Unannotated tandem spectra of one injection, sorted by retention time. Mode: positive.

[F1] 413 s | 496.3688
107.0862 12
165.0930 12
227.1993 100
228.2041 18
249.1463 15
281.1436 17
311.8885 12
345.7543 12
364.1518 17
400.9386 14
415.1685 14
427.2097 16
435.3163 15
485.2739 13

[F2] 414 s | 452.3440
227.1996 100
228.2032 17
435.3313 5

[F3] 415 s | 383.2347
89.0582 17
107.0703 100
108.0709 22
115.0434 26
157.1025 19
171.1189 22
180.0886 24
249.1735 19
290.2564 17
291.2617 17
303.1776 16
361.1009 17
362.2644 18
381.2220 23

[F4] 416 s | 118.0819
118.0373 17
118.0863 100
118.1117 15

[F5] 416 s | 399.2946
198.0525 91
267.2271 68
303.1866 60
304.0866 95
323.8165 60
335.1645 71
336.2036 85
365.8718 100
382.9907 82
386.1290 74
390.7741 61
390.8319 96
397.3765 76

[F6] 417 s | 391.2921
103.0790 14
215.1078 16
223.0651 9
227.2016 100
282.8539 14
324.1944 15
326.8999 3
332.2261 8
337.1939 11
353.1609 7
365.8377 15
370.8188 10
382.4215 4
389.2495 12

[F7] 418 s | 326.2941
97.0969 100
116.1174 77
167.1437 80
245.1162 66
262.0552 62
268.1859 66
303.1755 55
303.2047 69
305.1791 60
307.1894 41
307.3162 30
308.9094 41
321.2241 60
324.2910 50

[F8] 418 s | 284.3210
179.0555 78
209.0273 71
210.9272 70
247.2411 67
248.9388 53
265.1476 84
266.1732 100
267.1553 65
267.2704 69

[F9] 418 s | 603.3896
89.0561 65
130.0945 64
252.1453 74
284.8542 74
298.3460 70
327.3499 100
383.2366 63
453.8540 64
564.0786 66
569.2729 92
572.5431 98
587.8222 91
601.3842 73
601.4288 63

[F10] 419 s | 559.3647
185.0777 30
219.1233 30
269.8914 32
277.1738 27
283.2610 87
284.2639 28
307.1731 28
380.1696 33
417.0073 39
525.3880 33
556.4149 30
556.4521 77
557.3253 30
557.4492 100

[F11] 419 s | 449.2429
95.0853 8
107.0841 9
131.0848 7
265.1447 7
286.1354 8
310.1796 6
316.0804 8
337.2189 6
351.2948 7
369.2977 100
370.2994 18
385.3121 7
447.3134 12
449.2474 8

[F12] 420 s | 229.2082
97.0976 38
99.1136 48
107.0685 67
110.1017 43
117.0890 100
134.9551 41
136.1197 55
149.1142 44
153.1270 52
162.0467 42
181.9698 61
183.1710 24
191.9406 48
211.9844 36

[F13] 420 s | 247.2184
93.0695 5
124.0898 23
176.1132 4
211.9878 20
212.1449 8
229.2184 100
230.2184 28
247.2206 89

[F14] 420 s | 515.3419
221.0372 22
261.1470 29
331.2618 23
373.8252 28
386.2207 21
404.0022 22
452.8376 26
457.2386 22
496.1357 34
498.4770 21
507.4894 22
510.0031 27
513.3105 21
513.3532 100

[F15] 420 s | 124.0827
105.0012 100

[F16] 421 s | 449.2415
189.0825 6
273.9237 6
275.2730 5
301.1897 4
325.1404 4
325.2587 5
339.2751 4
369.2961 100
370.3026 15
380.7135 4
388.8217 7
428.8340 5
430.9200 8
447.4643 4

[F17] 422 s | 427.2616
151.0955 34
260.0175 13
285.3131 18
307.1700 11
309.2601 14
311.2625 15
311.2829 12
325.2189 13
345.8940 12
347.3157 100
348.3155 35
409.3347 15
425.2888 19
425.3177 17

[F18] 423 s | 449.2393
83.0485 14
111.0434 16
189.1160 12
242.9799 10
369.2958 100
369.3342 17
370.3121 18
415.2625 12
424.8940 11
432.9164 9
433.1939 18
434.4015 9
447.3465 10
447.3909 13

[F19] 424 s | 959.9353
211.8728 66
250.1617 85
311.2887 98
341.1744 61
468.0714 66
490.7102 87
519.3177 66
522.7014 60
616.4240 86
708.8395 69
719.6980 90
727.0101 100
819.5977 61
939.0383 84

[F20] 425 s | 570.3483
99.1133 5
133.0822 7
148.1071 5
162.9667 5
177.1156 11
201.1239 5
211.2035 9
221.1396 7
249.0679 6
255.2311 100
257.2498 6
429.2867 5
559.3607 5
567.3525 5

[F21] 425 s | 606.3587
173.1010 29
221.1383 31
255.2276 40
283.3263 28
311.3024 37
333.2700 29
353.2639 28
413.3160 26
448.9724 31
540.8413 39
570.8548 31
603.4482 100
604.4056 42
604.4323 41

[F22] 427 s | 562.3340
103.0732 34
145.0954 18
255.2310 100
256.2292 39
284.1730 24
284.2677 17
324.0119 17
559.2875 52
559.3944 26
559.8668 46
560.2980 32
560.3344 20
560.3798 29
560.4170 31

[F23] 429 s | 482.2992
89.0583 8
103.0744 10
133.0838 11
147.1021 13
177.1111 7
188.1077 5
221.1347 6
255.2311 100
256.2321 8
276.1718 8
299.2594 5
373.7140 5
471.8226 5
479.8070 7

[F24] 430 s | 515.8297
146.0726 12
203.0761 13
221.1320 13
239.1464 12
255.2314 100
256.2316 22
285.2793 12
360.2016 12
435.3647 79
436.3729 18
437.3715 16
479.3015 13
494.2735 12
513.3461 13

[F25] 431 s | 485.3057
89.0631 4
103.0742 5
105.0829 4
133.0852 5
147.1012 5
148.1012 3
177.1111 9
178.1130 3
255.2310 100
256.2353 14
267.1862 3
295.1633 3
425.0799 3
441.2619 3

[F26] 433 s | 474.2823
111.1229 18
151.1386 16
181.0814 13
201.0284 15
213.2122 17
255.2321 100
310.1775 15
354.2669 16
361.7231 16
417.2947 13
444.1964 15
461.7809 14
471.3335 15
471.3785 21

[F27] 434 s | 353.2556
162.1052 69
195.0208 22
217.0315 63
223.0468 54
271.2032 34
273.2531 12
310.8762 44
317.2774 34
330.0009 52
331.3038 100
337.1018 54
353.2600 48

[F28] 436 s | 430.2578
97.1003 36
137.1310 35
211.2064 55
212.2243 25
244.2121 36
255.2290 100
272.1529 27
295.2288 29
296.8520 27
299.1214 24
324.3233 26
411.9003 26
413.3376 24
414.3192 39

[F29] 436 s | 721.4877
191.0558 58
296.1237 68
333.1853 73
361.1273 76
363.1272 73
368.9403 63
381.1637 78
385.1839 72
437.1931 73
517.2903 71
520.7704 58
628.3273 55
719.3965 71
719.4628 100

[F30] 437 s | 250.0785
105.0425 4
152.0619 9
167.1414 7
177.0725 14
193.1519 4
204.0844 21
205.0836 8
213.0434 10
231.2232 9
232.0749 100
233.0804 18
239.0381 7

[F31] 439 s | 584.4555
133.0925 100
189.0435 52
227.0943 45
261.8240 47
283.2682 73
365.2409 40
484.3565 38
517.1772 57
565.3246 78
567.4468 67
568.4510 77
574.7286 51
582.3506 51
582.4229 84

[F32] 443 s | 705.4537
95.0876 85
219.1035 62
243.1553 81
255.2040 100
311.2896 58
321.2456 56
337.1584 56
430.2383 57
477.2560 76
625.3447 62
664.7937 55
697.4612 64
697.9474 81
703.4883 65

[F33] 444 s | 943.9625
216.8709 75
302.1750 88
305.1470 64
325.2654 64
468.3759 92
519.2536 100
631.3257 73
687.2200 67
774.5375 71
859.2570 64
885.4468 71
930.4567 64
940.6504 65
941.6244 93

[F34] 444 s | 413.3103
151.0784 70
241.0854 18
303.8100 100
319.2638 58
357.2372 77
368.8581 34
394.3450 64
403.8361 20
405.7391 26
411.3637 59

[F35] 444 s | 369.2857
122.1352 3
213.1626 17
236.0288 3
237.1560 3
254.1442 15
343.2151 10
367.2787 100
367.3302 15

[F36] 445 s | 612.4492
103.0748 5
255.2312 100
256.2366 16

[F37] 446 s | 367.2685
205.0381 46
276.1248 54
323.2109 40
325.1979 100
326.1780 41

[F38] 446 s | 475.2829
251.0447 54
252.0468 12
307.1120 45
308.1046 20
311.3049 13
325.1201 11
327.1798 14
355.2278 13
363.1712 100
364.1692 10
415.0801 16
419.2303 66
453.3382 11
460.2700 10

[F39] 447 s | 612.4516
103.0447 30
191.1232 37
255.2342 100
256.2387 41
283.2073 31
311.2922 40
343.2753 26
351.9747 28
367.2800 28
373.8306 33
422.8155 47
566.2886 46
569.4595 26
610.8140 30

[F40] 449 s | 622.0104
146.0884 28
205.9822 22
227.9320 18
229.9361 20
329.9477 19
368.1832 19
375.9519 27
458.0011 22
476.7483 20
477.9892 36
487.8030 23
540.0023 33
619.4217 29
620.3920 100

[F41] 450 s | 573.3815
159.1245 82
177.1202 89
241.0993 73
277.1852 69
286.1756 72
291.1937 75
293.8555 76
311.2957 99
312.2957 68
411.0782 64
478.7854 75
487.2819 63
536.9866 99
571.3494 100

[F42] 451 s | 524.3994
123.1343 9
133.0829 9
169.0233 12
186.0200 11
245.1362 10
249.0601 12
255.2313 100
256.2278 27
350.8331 12
395.4789 9
431.2490 10
431.2996 11
466.3166 11
514.8331 9

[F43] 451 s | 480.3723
103.0733 2
255.2307 100
256.2366 18
463.3685 4
464.3689 2

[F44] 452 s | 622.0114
203.1792 15
223.1662 14
247.9022 14
257.1641 17
310.9952 12
311.2890 16
329.9570 14
393.9688 15
413.9706 25
481.3638 14
540.0159 21
567.8404 14
618.4142 11
620.3898 100

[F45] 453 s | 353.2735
107.0488 37
108.0858 33
182.1194 31
295.2715 27
295.8625 29
300.9912 5
308.8998 21
331.2121 23
331.3108 100
334.0574 8
341.1020 6
349.3228 33
351.1826 23
353.2756 23

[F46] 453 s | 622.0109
199.1308 21
208.9210 19
214.1679 21
245.9974 21
247.1761 32
274.9336 19
288.9342 19
289.9501 19
290.9275 19
413.9850 24
457.0029 25
540.0153 51
618.4312 20
620.3901 100

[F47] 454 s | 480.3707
199.0552 17
216.9194 12
237.1298 30
255.2317 100
274.8895 23
343.1488 17
399.2888 13
428.3992 26
437.2767 27
465.2065 18
465.3760 17
477.2959 13
478.2161 11
478.3148 15

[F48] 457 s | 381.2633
238.0058 60
251.1364 66
266.0379 53
279.2153 64
355.3629 36
356.0244 34
379.2038 48
379.3134 100

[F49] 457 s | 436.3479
184.0724 28
197.1097 27
229.1883 32
255.2328 100
256.2314 30
301.2334 28
351.1895 31
368.7908 32
371.3260 45
390.1689 25
399.3209 32
411.9860 27
414.2241 38
417.3318 31

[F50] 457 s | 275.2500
99.0795 8
112.0816 8
150.1491 9
192.1241 10
233.8997 4
236.7708 3
257.2482 100
258.2255 7
258.2545 7

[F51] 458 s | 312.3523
175.1587 40
187.1163 46
232.8849 78
252.8695 52
253.2928 43
266.9579 39
271.1523 100
293.8482 15
296.1141 19
299.2658 50

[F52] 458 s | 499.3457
95.0814 47
163.1176 50
166.0945 49
197.0143 49
261.9440 45
271.1538 45
291.1488 30
379.2103 54
404.4844 46
437.3153 27
465.3327 24
483.3387 34
497.3174 65
497.3490 100

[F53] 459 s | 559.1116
101.0564 70
127.1453 64
177.1186 83
228.1911 65
253.1886 74
289.1572 76
303.9460 72
333.1998 66
377.2130 100
397.3218 64
496.7236 63
507.5871 70
521.3114 63
556.8264 84

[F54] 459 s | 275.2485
80.9454 22
149.1307 4
198.9532 19
251.9065 11
257.2443 100
264.1456 21
275.2505 34

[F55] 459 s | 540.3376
95.0124 85
141.1645 60
259.1573 79
283.2593 71
299.0535 66
321.6942 82
342.2014 81
342.8535 72
355.2497 67
417.2301 76
417.7388 75
521.4030 77
535.9936 63
537.8625 100

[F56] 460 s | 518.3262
89.0598 90
131.0657 35
134.0851 43
167.0235 30
225.2537 52
259.9056 31
395.2244 100
483.1635 31
507.3362 43
515.3953 91
515.8254 42
515.8635 37
516.3916 90
516.4998 33

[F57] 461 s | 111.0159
74.9347 79
88.0187 16
94.0626 69
100.0120 100
109.0181 79

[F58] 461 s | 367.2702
189.1184 83
213.0392 46
220.9732 57
242.1986 50
253.1423 56
270.9105 62
280.1863 100
299.1342 65
306.1313 54
307.0193 14
323.2338 57

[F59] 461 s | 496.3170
89.0568 100
133.0835 67
221.1325 52
226.2724 72
238.0221 48
240.9255 49
243.1249 57
288.2406 49
320.1792 61
373.2182 68
455.2874 53
481.2805 61
493.8115 58
493.8459 48

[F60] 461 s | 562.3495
149.0935 59
235.1544 70
252.8750 63
254.1499 63
333.1846 100
367.2863 47
417.2638 56
439.2546 50
456.7748 48
467.3605 50
526.8384 65
551.3768 50
559.3710 83
560.1304 77

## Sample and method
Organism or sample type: Homo sapiens
Instrument: maXis
Extract: ethanol-water 1:1
Material: facial skin swab
Method: C18 reverse phase, ESI positive, maXis
Clinical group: healthy
Title: Shiseido skin samples
